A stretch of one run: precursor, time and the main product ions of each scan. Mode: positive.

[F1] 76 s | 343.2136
mz,intensity
183.099,100
163.076,92
105.034,26
181.082,18
184.102,12
337.836,10
106.038,9
149.098,9
182.091,9
151.110,8
186.118,8
341.273,8
217.088,8
286.096,8
325.189,8
158.964,8
229.987,8
246.020,8

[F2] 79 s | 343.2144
mz,intensity
183.098,100
163.075,29
105.034,15
182.088,15
106.038,14
184.102,12
101.044,9
232.105,9
95.085,8
132.101,8
201.007,8
313.205,8
185.094,7
200.988,7
298.007,7
323.163,7
185.113,7
241.059,7

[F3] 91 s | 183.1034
mz,intensity
165.087,100
113.963,75
141.959,63
97.969,60
181.085,48
171.086,41
147.026,37
143.934,34
139.075,33
154.012,33
99.041,32
159.967,32
166.088,32
131.000,30
122.025,29
158.909,29
123.078,26
135.098,26

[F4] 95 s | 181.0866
mz,intensity
181.085,100
97.969,64
159.966,49
141.959,44
170.081,37
126.965,33
177.983,33
113.962,32
162.090,32
135.084,30
118.047,29
157.975,29
165.050,29
158.909,27
163.144,27
153.963,26
165.088,25
125.062,18

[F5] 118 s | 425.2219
mz,intensity
291.087,100
223.094,84
139.040,61
225.110,55
123.044,50
224.101,22
292.100,17
151.041,17
227.082,14
165.054,11
226.106,11
189.059,10
383.978,10
140.044,10
147.049,10
403.042,10
332.145,9
346.016,9

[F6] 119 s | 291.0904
mz,intensity
139.039,100
123.044,58
291.087,27
165.053,25
207.067,19
147.043,19
140.042,15
124.047,9
169.052,8
115.054,8
119.049,6
151.039,6
249.073,6
251.082,6
181.051,5
105.033,5
161.063,5
231.067,5

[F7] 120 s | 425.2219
mz,intensity
291.086,100
139.039,60
223.094,58
225.110,38
123.044,36
292.089,23
111.040,15
165.053,15
207.068,15
265.137,14
224.096,12
226.114,12
403.043,12
147.045,12
157.064,11
143.048,10
251.088,10
125.048,9

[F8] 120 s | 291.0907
mz,intensity
139.039,100
123.044,62
165.055,25
207.067,22
291.087,16
140.042,14
147.044,13
273.077,9
166.056,6
115.056,6
169.049,5
119.049,5
205.086,5
151.039,5
163.038,4
249.074,4
153.057,4
105.033,4

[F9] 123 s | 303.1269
mz,intensity
137.059,100
122.037,48
94.042,29
138.061,28
181.074,11
105.033,10
139.043,10
227.078,9
267.230,9
143.057,9
213.090,9
301.046,9
153.078,7
166.075,7
273.921,7
153.084,7
193.046,7
286.274,7

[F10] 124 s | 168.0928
mz,intensity
149.117,100
168.091,41
131.107,25
126.031,21
117.092,20
141.055,18
109.065,17
125.058,10
111.007,10
150.118,8
151.036,8
112.048,8
118.095,8
151.956,7
133.116,7
107.085,7
127.062,7
130.007,7

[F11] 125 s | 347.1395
mz,intensity
185.080,100
186.084,20
125.060,17
153.053,17
111.044,15
327.084,13
193.052,13
123.045,10
95.015,10
139.040,9
170.053,9
152.057,8
137.064,8
135.047,8
126.030,7
163.033,6
164.078,6
198.972,6

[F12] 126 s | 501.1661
mz,intensity
137.059,100
303.117,93
165.044,66
241.102,55
207.070,52
225.104,52
285.118,52
185.074,50
223.083,50
377.175,50
415.145,50
203.036,48
122.038,45
257.144,45
299.148,45
426.906,45
462.104,45
139.041,43

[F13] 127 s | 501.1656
mz,intensity
137.060,100
443.302,38
303.123,29
432.180,28
221.079,26
155.063,25
210.905,24
297.126,23
129.026,22
181.078,22
498.152,22
144.992,21
183.063,21
459.224,21
122.036,20
127.957,20
179.072,20
217.064,20

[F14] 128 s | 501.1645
mz,intensity
501.160,100
137.059,10
303.127,10
279.068,9
177.975,8
186.102,8
441.303,8
171.223,8
267.119,8
285.172,8
347.078,8
153.052,7
304.141,7
154.979,7
207.042,7
122.036,7
204.945,7
213.102,7

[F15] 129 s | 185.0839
mz,intensity
153.055,100
185.081,86
154.061,66
125.060,50
97.968,13
111.041,12
141.092,12
139.040,11
155.067,11
127.035,10
171.064,9
151.040,8
155.030,8
95.054,7
127.095,7
181.962,7
95.085,7
109.074,6

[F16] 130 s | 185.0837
mz,intensity
185.081,100
153.055,95
123.081,40
154.060,36
125.060,34
170.056,17
151.074,15
111.044,12
141.057,12
183.099,12
139.038,11
169.080,11
126.066,11
135.042,8
99.079,8
127.077,7
130.046,7
160.968,7

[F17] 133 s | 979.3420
mz,intensity
501.159,100
502.160,24
185.080,12
503.163,11
497.206,5
318.124,5
498.153,5
197.079,4
268.066,4
186.084,4
236.063,3
257.058,3
499.145,3
504.147,3
759.095,3
219.025,3
221.078,3
563.155,3

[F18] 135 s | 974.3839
mz,intensity
501.157,100
185.081,29
496.211,20
502.164,11
317.123,10
299.113,9
479.169,9
348.142,8
197.078,7
498.652,7
151.041,6
349.052,6
170.052,6
347.130,6
360.148,6
275.103,6
354.021,6
498.203,6

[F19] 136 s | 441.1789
mz,intensity
441.173,100
263.087,15
241.141,11
239.088,11
251.123,11
285.102,8
271.059,8
409.140,7
257.103,7
287.051,7
328.020,7
422.159,7
138.067,6
225.042,6
225.117,6
265.112,6
299.103,6
182.972,6

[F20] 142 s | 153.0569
mz,intensity
153.055,100
125.060,68
93.033,20
123.079,16
137.059,16
126.064,11
110.035,10
111.042,10
140.065,8
111.082,7
97.991,7
117.072,7
135.081,7
94.039,7
95.052,7
113.056,6
133.065,6
134.058,6

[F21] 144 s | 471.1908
mz,intensity
471.184,100
469.169,15
283.152,14
283.124,11
284.151,8
191.074,7
216.061,7
469.219,7
184.038,6
227.066,6
234.083,6
371.115,6
468.693,6
119.085,6
379.097,6
231.062,6
105.031,5
162.077,5

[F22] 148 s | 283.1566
mz,intensity
281.137,100
251.089,44
265.141,41
268.075,28
227.076,25
149.093,24
266.144,22
247.129,21
223.093,20
189.092,16
217.120,16
233.073,16
219.140,15
236.085,15
137.128,13
260.084,13
141.069,13
205.084,13

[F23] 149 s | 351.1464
mz,intensity
351.142,100
193.057,5
211.095,5
193.099,5
265.089,5
303.002,5
147.121,5
181.065,5
110.062,4
156.888,4
177.056,4
207.095,4
297.133,4
309.099,4
309.196,4
330.109,4
166.098,4
181.089,4

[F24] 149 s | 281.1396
mz,intensity
281.137,100
265.144,40
279.121,25
186.086,14
256.039,12
193.057,11
197.106,11
225.117,11
229.080,11
270.938,11
99.047,11
143.095,11
167.061,11
203.003,10
239.103,10
279.094,10
187.155,10
204.112,10

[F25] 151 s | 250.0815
mz,intensity
250.079,100
184.061,26
223.085,21
213.129,19
217.146,19
183.992,18
185.046,17
193.062,17
241.077,17
125.093,16
199.126,16
124.990,15
209.049,15
111.974,14
123.042,14
164.899,14
191.139,14
189.086,13

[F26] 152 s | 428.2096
mz,intensity
428.205,100
184.075,38
104.106,23
124.999,21
410.183,14
105.117,9
285.024,9
147.114,9
289.144,9
193.054,8
166.068,8
301.080,8
297.205,7
313.071,7
189.995,7
412.165,7
279.131,6
411.203,6

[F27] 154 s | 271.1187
mz,intensity
269.140,100
213.118,87
127.050,84
242.100,84
211.076,81
214.049,77
155.112,74
231.049,74
237.093,74
193.057,71
201.087,71
233.116,71
253.066,71
167.109,68
193.132,68
239.167,68
269.089,68
265.037,65

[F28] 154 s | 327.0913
mz,intensity
175.038,100
147.045,30
285.278,29
205.060,24
303.280,20
123.046,17
267.266,15
183.033,14
123.080,14
146.038,14
165.164,14
177.060,14
297.123,14
122.038,13
157.087,13
165.078,13
323.102,13
91.058,12

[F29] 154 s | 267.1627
mz,intensity
213.110,100
249.147,94
265.142,87
235.098,69
250.155,53
157.085,52
181.089,41
227.090,41
171.080,37
207.136,37
161.127,36
203.139,36
116.061,34
145.100,34
175.102,34
183.066,34
205.121,34
209.087,34

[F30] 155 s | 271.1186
mz,intensity
271.115,100
265.034,12
229.217,10
247.026,10
249.064,10
231.052,9
213.045,9
269.167,9
181.089,9
159.039,7
209.114,7
220.154,7
111.078,7
187.047,7
230.222,7
169.123,7
177.016,7
177.046,7

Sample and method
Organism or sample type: Homo sapiens
Acquired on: maXis
Study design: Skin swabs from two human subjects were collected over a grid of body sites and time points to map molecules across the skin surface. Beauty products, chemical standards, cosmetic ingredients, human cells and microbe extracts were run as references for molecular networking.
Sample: material: skin swab
Study: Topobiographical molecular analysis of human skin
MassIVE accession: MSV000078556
